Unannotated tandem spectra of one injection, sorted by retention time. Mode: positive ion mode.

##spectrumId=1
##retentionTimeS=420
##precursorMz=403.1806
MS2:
157.0869; 100 | 139.0765; 56
111.0820; 42 | 151.0754; 22
107.0862; 14 | 179.0702; 13
125.0991; 12 | 121.0651; 11
331.1898; 11 | 93.0701; 10
140.0768; 10 | 123.0801; 10
271.1277; 10 | 243.1340; 9
197.0805; 8 | 143.1061; 8
153.0923; 8 | 158.0931; 8

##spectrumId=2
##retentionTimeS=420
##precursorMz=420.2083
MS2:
157.0849; 100 | 139.0729; 48
111.0804; 20 | 229.1070; 19
151.0721; 16 | 158.0874; 14
179.0664; 13 | 230.0968; 11
317.1335; 8 | 367.1734; 8
171.1135; 8 | 97.0703; 7
385.2037; 7 | 140.1210; 7
197.0843; 7 | 140.0755; 6
321.1561; 6 | 154.0634; 6

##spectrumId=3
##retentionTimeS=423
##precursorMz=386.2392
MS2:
333.2018; 100 | 315.1932; 77
351.2160; 65 | 287.1969; 52
107.0867; 45 | 269.1862; 35
179.1011; 32 | 179.0734; 26
297.1874; 26 | 123.1191; 26
151.1103; 26 | 305.2110; 25
135.0789; 25 | 151.0764; 22
334.2140; 20 | 105.0707; 20
81.0698; 19 | 119.0851; 19

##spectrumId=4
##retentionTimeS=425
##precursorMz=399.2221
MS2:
141.0918; 100 | 123.0794; 74
95.0845; 31 | 81.0695; 20
285.1790; 19 | 313.1756; 17
331.1997; 16 | 135.0817; 15
97.0648; 15 | 159.1155; 11
303.1934; 11 | 267.1592; 10
135.1154; 10 | 289.1707; 10
93.0667; 9 | 151.0722; 9
137.0988; 9 | 247.1582; 9

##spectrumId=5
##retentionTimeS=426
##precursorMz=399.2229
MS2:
141.0921; 100 | 123.0798; 72
95.0868; 32 | 151.0717; 17
313.1735; 16 | 142.0923; 15
285.1855; 15 | 121.0662; 14
81.0700; 14 | 97.0673; 14
135.0799; 14 | 105.0710; 11
267.1801; 11 | 305.2141; 10
303.1960; 10 | 119.0827; 10
167.1095; 10 | 124.0821; 9

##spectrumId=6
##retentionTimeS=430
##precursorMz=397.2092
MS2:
123.0811; 100 | 149.0948; 40
141.0886; 32 | 205.1214; 29
283.1663; 28 | 95.0860; 27
97.0653; 26 | 121.1011; 25
379.2125; 24 | 347.1815; 23
285.1873; 23 | 301.1799; 23
221.1200; 22 | 361.2014; 20
263.1273; 20 | 139.0779; 20
135.0815; 20 | 329.1744; 20

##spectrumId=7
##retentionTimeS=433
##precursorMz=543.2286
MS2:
169.1217; 100 | 177.0546; 79
121.1018; 67 | 149.0989; 34
311.1477; 33 | 331.1729; 32
123.1161; 25 | 179.0705; 23
93.0690; 19 | 293.1312; 17
345.1613; 17 | 107.0836; 17
489.2127; 16 | 167.1268; 15
175.0443; 15 | 195.0641; 14
197.0817; 14 | 151.1073; 13

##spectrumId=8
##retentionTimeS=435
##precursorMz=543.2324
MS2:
169.1215; 100 | 177.0563; 90
331.1673; 44 | 123.1188; 42
121.1010; 34 | 179.0708; 27
311.1522; 24 | 195.0620; 23
127.0347; 19 | 197.0815; 14
151.1088; 14 | 175.0364; 14
489.2079; 13 | 159.0550; 13
149.0969; 13 | 170.1292; 12
93.0713; 11 | 471.2024; 11

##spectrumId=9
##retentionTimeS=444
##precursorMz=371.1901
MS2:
123.1163; 100 | 107.0852; 47
169.1228; 40 | 151.1090; 29
173.1295; 24 | 133.1029; 23
93.0713; 20 | 319.2286; 18
231.1412; 18 | 317.1764; 17
147.1158; 15 | 301.2216; 15
271.1673; 15 | 109.0635; 14
81.0704; 14 | 121.0992; 14
165.0919; 14 | 223.1429; 13

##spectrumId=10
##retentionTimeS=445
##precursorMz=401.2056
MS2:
123.1168; 100 | 169.1243; 49
107.0878; 43 | 93.0676; 22
141.0933; 18 | 151.1101; 17
301.1793; 15 | 124.1204; 11
131.0886; 11 | 133.0977; 10
329.1727; 10 | 287.2021; 10
283.1701; 9 | 303.2137; 9
241.1472; 8 | 175.1351; 8
255.1351; 8 | 153.0891; 8

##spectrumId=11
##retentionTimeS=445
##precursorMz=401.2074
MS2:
123.1167; 100 | 169.1209; 54
107.0841; 51 | 151.1105; 34
81.0692; 19 | 315.1938; 18
93.0689; 17 | 179.0681; 16
287.1977; 16 | 133.0975; 15
301.1802; 15 | 141.0874; 14
121.0975; 13 | 151.0767; 13
123.0800; 13 | 147.1149; 12
99.0793; 11 | 333.2039; 11

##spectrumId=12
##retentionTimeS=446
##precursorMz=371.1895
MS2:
123.1152; 100 | 107.0849; 67
169.1208; 51 | 151.1145; 33
135.1135; 30 | 173.1323; 20
133.1039; 19 | 81.0690; 17
93.0699; 17 | 121.1014; 17
109.1015; 15 | 119.0802; 14
333.1983; 14 | 317.1728; 14
175.1425; 14 | 135.0863; 13
231.1358; 13 | 289.2159; 13

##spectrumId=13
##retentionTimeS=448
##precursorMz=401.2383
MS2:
123.1167; 100 | 107.0855; 89
287.1980; 74 | 151.0754; 70
315.1965; 70 | 151.1105; 47
133.1004; 45 | 179.0708; 45
333.2067; 41 | 297.1856; 40
269.1920; 39 | 173.1323; 37
125.0965; 29 | 169.1210; 29
305.2088; 27 | 347.2167; 27
251.1802; 26 | 109.0986; 24

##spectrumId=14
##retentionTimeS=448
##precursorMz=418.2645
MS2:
333.2052; 100 | 315.1970; 96
107.0842; 63 | 287.1993; 61
347.2185; 60 | 169.1222; 48
123.1169; 43 | 297.1866; 40
365.2314; 31 | 348.2249; 28
316.2029; 24 | 305.2082; 22
179.0674; 21 | 151.0733; 21
329.2100; 21 | 288.1972; 21
269.1905; 18 | 334.2155; 16

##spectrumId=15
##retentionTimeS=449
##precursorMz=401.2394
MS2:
287.2015; 100 | 107.0850; 87
315.1937; 70 | 123.1152; 66
151.0743; 64 | 333.2044; 60
179.0721; 41 | 163.1116; 37
269.1932; 33 | 151.1072; 32
173.1313; 32 | 297.1834; 32
305.2087; 31 | 145.0984; 30
123.0822; 27 | 347.2216; 27
169.1216; 25 | 288.2071; 25

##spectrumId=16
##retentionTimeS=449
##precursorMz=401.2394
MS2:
287.2007; 100 | 107.0854; 88
151.0754; 86 | 333.2051; 84
315.1930; 76 | 179.0695; 59
269.1849; 49 | 297.1878; 48
123.1158; 41 | 305.2099; 34
151.1094; 34 | 123.0810; 32
121.1033; 30 | 163.1104; 30
347.2176; 29 | 173.1302; 29
81.0694; 28 | 135.1147; 24

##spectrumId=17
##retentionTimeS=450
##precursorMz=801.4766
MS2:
365.2299; 100 | 383.2413; 60
401.2519; 55 | 347.2200; 42
366.2335; 27 | 384.2470; 15
402.2563; 14 | 348.2247; 11
333.1998; 10 | 315.1917; 9
418.2764; 5 | 367.2249; 5
403.2523; 4 | 334.2148; 4
387.2414; 4 | 351.2276; 4
399.2130; 3 | 287.2248; 3

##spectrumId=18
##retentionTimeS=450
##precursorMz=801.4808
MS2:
365.2328; 100 | 383.2409; 70
401.2526; 69 | 347.2218; 36
366.2353; 26 | 402.2537; 18
333.2041; 14 | 384.2374; 13
348.2234; 11 | 315.1994; 9
367.2394; 7 | 337.2301; 6
402.3225; 6 | 351.2151; 5
387.2371; 5 | 309.0918; 5
418.2768; 4 | 384.3145; 4

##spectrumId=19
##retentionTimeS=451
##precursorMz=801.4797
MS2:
365.2312; 100 | 383.2407; 77
401.2514; 75 | 347.2203; 49
366.2321; 29 | 402.2508; 23
315.1927; 15 | 333.2029; 15
348.2209; 13 | 384.2486; 12
385.2578; 6 | 418.2775; 6
333.2690; 5 | 404.2671; 5
403.2499; 5 | 351.2157; 4
381.2190; 4 | 320.2346; 3

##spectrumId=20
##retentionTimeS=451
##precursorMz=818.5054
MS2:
401.2521; 100 | 418.2801; 42
402.2546; 33 | 365.2408; 24
383.2449; 23 | 419.2915; 12
347.2218; 10 | 383.3040; 7
384.2407; 6 | 366.2224; 5
399.2404; 5 | 219.1784; 5
364.2099; 4 | 381.2651; 4
416.2176; 4 | 417.2473; 4
381.2094; 4 | 400.2026; 4

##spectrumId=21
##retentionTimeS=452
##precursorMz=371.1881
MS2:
123.1179; 100 | 107.0837; 54
169.1210; 45 | 151.1117; 26
81.0692; 25 | 93.0705; 19
109.0992; 17 | 145.0975; 16
317.1817; 14 | 163.1141; 14
79.0527; 13 | 181.0875; 12
287.1996; 11 | 133.0965; 11
109.0676; 11 | 135.1142; 11
299.1599; 11 | 108.0855; 11

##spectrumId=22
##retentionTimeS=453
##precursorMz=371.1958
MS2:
123.1168; 100 | 107.0854; 83
169.1203; 47 | 151.1122; 32
133.1017; 27 | 93.0691; 22
109.0987; 19 | 173.1319; 17
299.1615; 16 | 179.0718; 14
299.2060; 14 | 145.0996; 13
95.0840; 12 | 121.0610; 12
135.1151; 11 | 119.0988; 11
105.0709; 11 | 135.0831; 10

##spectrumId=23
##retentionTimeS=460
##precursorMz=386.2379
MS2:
333.2051; 100 | 315.1942; 56
287.1965; 52 | 123.1192; 35
107.0838; 31 | 269.1879; 28
297.1806; 28 | 207.0935; 20
298.1904; 19 | 159.1142; 19
93.0696; 18 | 173.1346; 18
334.2062; 18 | 133.0993; 17
259.2065; 17 | 316.2000; 17
289.2051; 16 | 217.1155; 16

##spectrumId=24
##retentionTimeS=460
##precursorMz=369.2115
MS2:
287.1982; 100 | 107.0856; 76
269.1881; 64 | 123.1167; 60
315.1933; 58 | 297.1849; 57
133.1001; 53 | 93.0696; 53
333.2065; 50 | 95.0853; 49
121.1002; 42 | 119.0850; 37
135.1178; 35 | 185.1345; 34
109.1005; 34 | 159.1175; 32
147.1178; 32 | 111.0815; 31

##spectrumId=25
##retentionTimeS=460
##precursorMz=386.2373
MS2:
333.2040; 100 | 315.1919; 68
287.1970; 56 | 123.1157; 40
107.0854; 39 | 334.2087; 29
297.1888; 24 | 269.1928; 24
207.1020; 23 | 119.0873; 22
165.0880; 22 | 159.1167; 21
133.0993; 20 | 289.2117; 20
95.0871; 19 | 169.1204; 19
111.0807; 18 | 241.1911; 17

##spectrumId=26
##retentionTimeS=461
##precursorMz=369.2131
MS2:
107.0863; 100 | 287.1979; 86
93.0692; 81 | 123.1168; 76
133.1007; 75 | 315.1918; 72
269.1912; 70 | 159.1165; 67
297.1850; 67 | 173.1322; 65
95.0867; 63 | 135.1148; 59
119.0846; 54 | 145.1005; 52
81.0691; 47 | 333.2051; 46
109.1016; 45 | 299.2027; 42

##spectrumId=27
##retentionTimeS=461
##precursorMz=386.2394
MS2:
333.2043; 100 | 315.1951; 83
123.1178; 61 | 287.2024; 42
297.1866; 35 | 169.1220; 27
269.1953; 24 | 107.0847; 23
127.1100; 20 | 289.2046; 20
223.1303; 20 | 165.0865; 20
207.0997; 18 | 279.1712; 17
81.0709; 17 | 111.0782; 17
316.1963; 17 | 305.2088; 16

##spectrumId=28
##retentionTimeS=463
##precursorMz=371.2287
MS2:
299.1978; 100 | 107.0832; 76
317.2079; 69 | 123.1169; 55
111.0784; 42 | 95.0862; 41
159.1141; 40 | 133.0986; 37
147.1140; 34 | 81.0699; 34
297.1803; 32 | 335.2212; 31
121.0991; 30 | 315.1967; 30
105.0693; 29 | 135.1147; 28
173.1295; 28 | 149.0883; 27

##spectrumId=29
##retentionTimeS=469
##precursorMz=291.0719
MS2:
163.0397; 100 | 135.0445; 19
145.0255; 13 | 117.0320; 9
164.0418; 8 | 89.0413; 6
83.0479; 6 | 131.0448; 5
165.0449; 5 | 231.1604; 4

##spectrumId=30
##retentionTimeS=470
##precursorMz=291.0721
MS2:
163.0390; 100 | 145.0271; 19
135.0451; 16 | 117.0338; 8
89.0356; 7 | 85.0302; 5
139.0876; 4 | 164.0538; 4
117.0609; 3 | 121.0635; 3
147.0372; 3

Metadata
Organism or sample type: Eremophila grandiflora
Acquired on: micrOTOF-Q II
Sample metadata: material: leaf extract; setting: eremean; phylogenetic clade: h11
Dataset: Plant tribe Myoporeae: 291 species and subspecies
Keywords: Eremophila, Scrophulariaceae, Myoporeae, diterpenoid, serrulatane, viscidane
